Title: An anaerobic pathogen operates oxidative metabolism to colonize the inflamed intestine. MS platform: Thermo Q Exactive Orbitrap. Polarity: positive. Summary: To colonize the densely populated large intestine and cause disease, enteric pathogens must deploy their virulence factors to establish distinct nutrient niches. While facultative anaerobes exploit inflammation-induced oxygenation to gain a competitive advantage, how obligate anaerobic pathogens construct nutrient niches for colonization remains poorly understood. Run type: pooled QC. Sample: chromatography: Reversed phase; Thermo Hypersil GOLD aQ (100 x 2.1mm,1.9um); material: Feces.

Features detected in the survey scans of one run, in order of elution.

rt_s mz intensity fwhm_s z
392 332.218 8.1e5 3 1
392 253.658 3.8e6 3 2
393 506.309 1.8e6 3 1
393 319.201 8.5e5 3 -
393 360.213 1.7e6 3 1
393 359.229 8.0e5 2 1
394 363.729 1.1e6 4 2
395 499.328 1.2e6 3 1
396 266.175 8.0e5 3 1
396 229.097 3.3e6 3 1
397 245.186 4.6e6 3 1
398 311.682 1.3e6 2 2
398 426.734 1.4e6 3 -
398 515.319 2.7e6 2 1
398 426.483 1.7e6 2 2
398 568.309 1.3e6 2 3
398 289.139 7.2e6 3 1
398 565.155 1.4e6 3 1
398 252.087 1.4e6 3 1
399 83.061 8.7e5 8 -
399 378.707 1.2e6 5 1
400 346.176 9.1e5 3 1
400 339.155 1.2e6 3 1
400 288.192 9.8e5 3 1
401 765.371 5.7e6 2 2
401 247.108 7.8e6 1 1
401 581.341 8.1e5 2 1
401 542.342 2.2e6 3 1
402 302.207 2.2e6 3 1
402 118.086 1.8e6 2 -
402 85.085 1.0e6 6 -
402 271.173 2.9e6 3 2
402 541.339 7.0e6 3 -
403 365.174 7.3e6 3 1
403 283.108 2.6e6 3 1
403 269.090 2.3e6 4 1
403 493.209 8.4e6 3 1
403 387.156 3.4e6 3 1
403 229.098 2.5e6 3 1
403 235.111 2.2e6 3 1
403 515.191 6.9e6 3 1
404 118.086 2.0e6 10 -
404 492.203 1.0e6 2 -
405 246.102 3.2e6 3 -
405 514.185 1.0e6 2 -
405 387.260 9.4e5 3 1
406 388.254 8.8e5 3 1
406 344.707 8.7e5 3 2
407 83.061 7.8e5 10 -
407 325.139 8.9e5 3 1
409 234.149 1.4e6 3 1
409 269.175 3.9e6 3 1
410 346.197 1.0e6 3 1
412 211.133 9.3e5 2 1
412 193.123 8.9e5 3 1
413 118.086 1.7e6 2 -
415 282.170 1.7e6 3 1
415 305.136 1.4e6 3 1
415 247.133 9.7e5 3 1
417 315.166 2.6e6 3 1
417 118.086 1.8e6 3 -
417 328.223 1.3e6 3 1
417 587.137 1.1e6 3 1
417 643.820 1.2e6 2 2
418 85.085 8.4e5 1 -
419 321.148 1.3e6 3 1
421 111.117 2.9e6 3 1
421 501.777 8.5e5 3 2
421 85.085 9.6e5 3 -
422 579.317 7.9e5 2 2
422 458.265 8.0e6 3 1
422 565.155 3.1e6 3 1
422 346.197 1.4e6 3 1
422 83.061 8.5e5 12 -
423 631.366 1.8e6 3 1
423 539.323 7.4e6 3 1
423 270.165 2.2e6 2 2
424 369.166 3.7e6 3 1
425 663.381 1.1e6 2 2
427 245.186 4.9e6 3 1
427 378.130 8.3e5 3 1
427 444.282 8.0e5 3 1
428 685.375 8.3e5 3 2
430 211.133 2.8e6 3 1
430 193.122 1.9e6 3 1
430 538.286 1.7e6 3 1
430 246.170 1.6e6 3 1
430 85.085 9.4e5 9 -
430 209.154 1.0e6 3 1
431 146.060 2.5e6 1 -
431 214.047 1.5e6 1 -
431 409.724 1.8e6 3 2
432 207.138 1.4e6 2 1
432 147.063 9.4e5 1 -
432 565.155 3.3e6 3 1
432 248.114 1.4e6 3 -
432 387.201 1.3e6 2 1
433 214.047 5.5e6 3 1
433 174.055 2.1e6 3 1
433 495.772 2.0e6 3 2
433 435.760 1.1e6 3 2
433 83.061 9.1e5 3 -
434 431.097 5.3e6 3 1
434 435.258 2.3e6 3 1
434 118.086 2.0e6 21 -
434 174.055 1.2e6 1 -
435 330.239 1.1e6 3 1
436 279.170 1.9e6 3 1
437 587.137 1.1e6 4 1
437 432.280 9.6e5 3 1
438 83.061 8.1e5 4 -
438 417.118 1.9e6 3 1
439 85.085 8.3e5 3 -
441 85.085 8.4e5 2 -
443 460.276 1.2e6 3 2
443 276.158 8.1e5 2 2
443 209.117 2.4e6 9 1
443 227.128 1.1e6 3 1
444 382.149 1.0e6 3 1
444 458.265 8.1e5 4 1
445 316.121 1.2e6 3 1
445 83.061 8.2e5 2 1
446 118.086 1.8e6 1 -
446 320.723 7.8e5 3 -
446 83.061 9.7e5 2 -
446 258.134 7.7e5 3 1
447 118.086 1.9e6 2 -
447 241.107 1.2e6 3 1
447 461.108 1.2e6 3 1
448 338.171 1.2e6 3 1
448 247.144 2.6e6 10 2
449 83.061 9.2e5 3 -
449 365.716 8.7e5 3 2
449 597.145 7.9e5 3 1
449 565.155 1.6e6 3 1
449 349.150 1.5e6 3 1
449 614.171 7.9e5 3 1
450 249.110 1.5e6 3 1
450 244.154 8.3e5 3 1
453 417.235 2.7e6 2 2
453 425.766 9.5e5 2 2
455 83.061 9.1e5 7 -
455 118.086 1.9e6 14 -
456 439.184 4.6e6 3 1
457 410.227 9.6e5 2 2
458 258.207 1.8e6 3 1
460 428.274 9.6e5 3 2
460 702.331 1.3e6 2 3
460 400.771 9.8e5 3 2
460 279.170 1.9e6 3 1
461 330.239 1.1e6 3 1
463 352.453 1.0e6 3 2
463 469.602 2.2e6 3 3
463 703.899 1.5e6 3 2
464 83.061 8.4e5 1 -
465 221.639 3.0e6 3 2
465 476.307 8.3e5 3 1
465 83.061 9.0e5 2 -
466 118.086 2.1e6 4 -
467 83.061 8.0e5 1 -
468 354.208 9.1e5 2 2
469 565.155 1.7e6 3 1
470 83.061 8.0e5 3 -
470 272.113 1.1e6 3 1
471 118.086 1.8e6 2 -
471 252.087 1.5e6 3 1
472 356.205 1.1e6 3 2
472 83.061 8.4e5 2 -
473 555.252 3.5e6 2 1
473 577.234 2.5e6 2 1
473 437.265 1.4e6 3 2
474 118.086 1.8e6 5 -
475 413.174 1.3e6 3 1
475 83.061 8.5e5 5 -
476 349.151 8.7e5 3 1
478 118.086 1.8e6 4 -
480 438.751 2.5e6 3 2
481 481.161 1.2e6 3 1
481 459.179 2.3e6 3 1
481 118.086 1.7e6 1 -
481 319.126 1.3e6 3 1
482 297.144 3.1e6 3 1
482 645.382 3.5e6 3 1
482 316.223 1.3e6 3 1
482 83.061 8.9e5 5 -
483 472.281 8.5e5 3 1
483 667.364 8.2e5 3 1
483 479.782 2.4e6 2 2
484 548.324 4.0e6 3 2
484 118.086 1.8e6 2 -
485 83.061 7.8e5 2 -
487 302.207 2.3e6 3 1
487 118.086 1.9e6 1 -
487 586.320 1.4e6 2 2
487 85.085 8.0e5 2 -
488 279.170 1.8e6 3 1
488 581.313 2.3e6 3 2
489 118.086 1.8e6 2 -
490 442.270 8.0e5 4 1
490 83.061 8.2e5 4 -
492 118.086 1.8e6 4 -
493 365.171 9.9e5 3 1
494 83.061 8.1e5 4 -
495 279.170 9.2e5 3 1
495 338.723 9.7e5 3 2
495 226.144 1.4e6 3 1
496 438.239 1.3e6 6 1
497 416.250 1.1e6 3 2
497 222.076 1.1e6 4 1
500 85.085 8.2e5 4 -
500 83.061 9.2e5 4 -
500 162.055 9.0e5 3 1
501 83.061 8.8e5 3 -
501 565.603 8.3e5 3 3
502 147.044 8.8e5 1 -
502 706.330 8.0e5 5 2
503 118.086 2.1e6 12 -
503 292.202 1.1e6 3 1
503 147.044 1.1e6 2 1
504 332.218 1.7e6 3 1
504 83.061 9.8e5 1 -
505 271.060 5.0e6 1 1
505 118.086 4.6e6 3 -
505 84.082 3.5e6 2 -
505 456.476 2.4e6 3 -
505 910.943 2.4e6 3 -
505 491.736 1.9e6 1 2
505 323.160 1.8e6 2 1
505 374.244 1.4e6 1 3
505 328.186 1.3e6 1 1
505 98.512 9.6e5 40 -
505 548.962 8.0e5 3 -
505 560.863 7.9e5 2 2
506 83.061 8.7e5 1 -
506 910.441 1.9e6 3 1
507 444.751 1.0e6 3 2
508 585.330 1.4e6 2 2
508 83.061 8.5e5 2 -
509 439.186 8.8e5 3 1
509 318.181 8.5e5 3 1
510 83.061 9.2e5 3 -
510 373.244 9.0e5 3 -
510 423.189 2.4e6 3 1
510 427.166 8.0e5 2 1
511 235.108 2.4e6 3 1
511 316.223 8.2e5 3 1
511 348.208 2.2e6 2 2
511 441.182 2.1e6 3 1
511 118.086 2.0e6 4 -
511 302.207 1.3e6 3 1
512 118.086 1.9e6 8 -
513 83.061 9.3e5 1 -
515 291.098 2.3e6 3 1
516 85.085 7.9e5 3 1
516 380.218 9.0e5 3 1
518 403.255 2.5e6 3 1
518 520.281 1.4e6 3 1
518 469.253 1.0e6 3 -
518 83.061 9.3e5 4 -
519 468.250 3.3e6 3 -
520 397.179 1.1e6 4 1
520 83.061 9.0e5 5 -
521 118.086 1.9e6 2 -
521 521.149 2.2e6 2 1
523 692.340 8.4e5 3 3
524 453.234 1.0e6 3 1
525 361.216 2.0e6 3 2
525 83.061 8.3e5 2 -
526 599.856 7.3e6 3 2
526 433.113 1.1e6 3 1
526 83.061 8.9e5 3 -
527 118.086 2.0e6 7 -
527 447.092 6.6e6 3 1
527 224.038 1.5e6 3 1
528 232.097 1.7e6 4 1
529 427.166 1.1e6 3 1
529 344.254 8.5e5 3 1
530 83.061 9.7e5 2 -
530 500.925 8.8e5 4 3
530 515.258 5.4e6 3 2
532 83.061 8.7e5 2 -
533 614.172 8.1e5 3 1
534 83.061 8.6e5 4 -
535 118.086 1.8e6 1 -
537 599.340 1.3e6 3 1
537 83.061 8.5e5 2 -
538 118.086 1.9e6 3 -
538 182.190 8.7e5 3 1
539 503.118 1.3e6 3 1
542 427.573 7.8e5 3 3
542 640.855 9.0e5 3 2
545 510.616 1.6e6 4 3
545 255.065 6.8e6 3 1
545 118.086 1.9e6 2 -
545 639.323 1.5e6 15 1
545 335.022 5.9e6 3 1
546 83.061 1.0e6 13 -
547 472.769 2.8e6 4 2
548 239.139 2.7e6 3 1
548 118.086 2.0e6 3 -
548 232.097 2.6e6 3 -
551 443.161 9.7e5 3 1
553 83.061 8.1e5 2 -
555 163.133 1.8e6 1 -
556 118.086 1.9e6 3 -
557 285.076 1.3e6 3 1
558 714.345 8.5e5 2 1
559 163.133 2.0e6 4 -
559 118.086 1.9e6 2 -
559 83.061 1.0e6 9 -
560 350.207 1.4e6 3 1
562 163.133 2.1e6 5 -
562 236.113 2.2e6 4 1
564 564.599 9.6e5 3 3
565 163.133 2.3e6 2 -
567 385.212 2.3e6 3 1
567 83.061 9.8e5 5 -
570 83.061 1.0e6 2 -
570 163.133 3.0e6 7 1
571 446.244 1.1e6 3 2
571 446.495 9.4e5 3 -
571 594.656 2.7e6 3 3
572 118.086 2.1e6 9 -
572 366.155 1.1e6 3 1
572 891.481 1.0e6 3 2
573 163.133 2.5e6 1 -
573 118.086 2.0e6 1 -
573 83.061 9.5e5 3 -
574 477.271 2.4e6 10 1
574 163.133 2.3e6 5 -
575 403.102 1.3e6 3 1
575 83.061 8.6e5 2 -
576 686.377 7.9e5 2 2
579 181.086 1.1e6 2 1
579 83.061 9.6e5 4 1
579 271.060 5.3e6 3 1
581 243.088 2.4e6 3 1
582 465.234 1.1e6 3 1
583 234.149 1.2e6 4 1
584 118.086 2.0e6 10 -
584 83.061 9.5e5 6 -
584 413.174 6.3e6 3 1
584 435.156 2.5e6 3 1
584 283.111 1.3e6 3 1
586 118.086 2.0e6 2 -
588 83.061 9.3e5 3 -
589 118.086 1.9e6 2 -
591 83.061 9.8e5 7 -
591 118.086 1.9e6 1 -
592 513.300 2.4e6 4 1
594 484.281 1.6e6 3 1
594 118.086 2.0e6 4 -
595 467.250 1.5e6 3 1
597 311.146 2.0e6 3 1
597 118.086 2.0e6 3 -
597 289.165 1.6e6 3 1
597 306.191 1.5e6 3 1
598 521.806 1.2e6 3 2
599 477.305 4.1e6 3 2
599 534.055 1.1e6 3 1
599 459.128 1.5e6 3 1
599 533.804 9.9e5 3 2
599 711.402 9.2e5 3 3
601 83.061 1.2e6 24 -
601 118.086 2.0e6 4 -
602 587.829 9.7e5 3 2
606 586.312 1.4e6 2 3
607 118.086 2.1e6 8 -
607 901.412 9.1e5 3 1
610 689.372 8.2e5 3 3
610 549.320 1.6e6 3 1
614 234.149 3.3e6 3 1
614 437.171 7.7e5 3 1
615 396.171 1.7e6 3 -
616 519.113 1.6e6 3 1
616 609.251 8.0e5 3 1
617 118.086 2.1e6 8 -
617 324.217 1.2e6 3 1
622 616.819 8.2e5 3 2
622 118.086 2.2e6 3 -
622 83.061 1.0e6 3 -
624 659.369 8.3e5 3 3
625 763.398 1.4e6 3 1
625 610.920 8.1e5 3 -
625 763.148 7.7e5 3 2
626 118.086 2.0e6 2 -
627 118.086 2.0e6 3 -
629 118.086 2.0e6 1 -
630 471.281 7.8e5 3 1
630 642.277 1.5e6 3 1
631 227.128 5.0e6 2 -
631 83.061 1.2e6 9 -
632 262.165 3.2e6 3 1
632 351.017 5.2e6 4 1
632 267.120 3.2e6 3 -
632 245.138 1.4e6 3 1
632 171.149 1.1e6 2 1
632 368.043 7.9e5 3 1
632 642.869 1.7e6 3 2
633 118.086 2.1e6 4 -
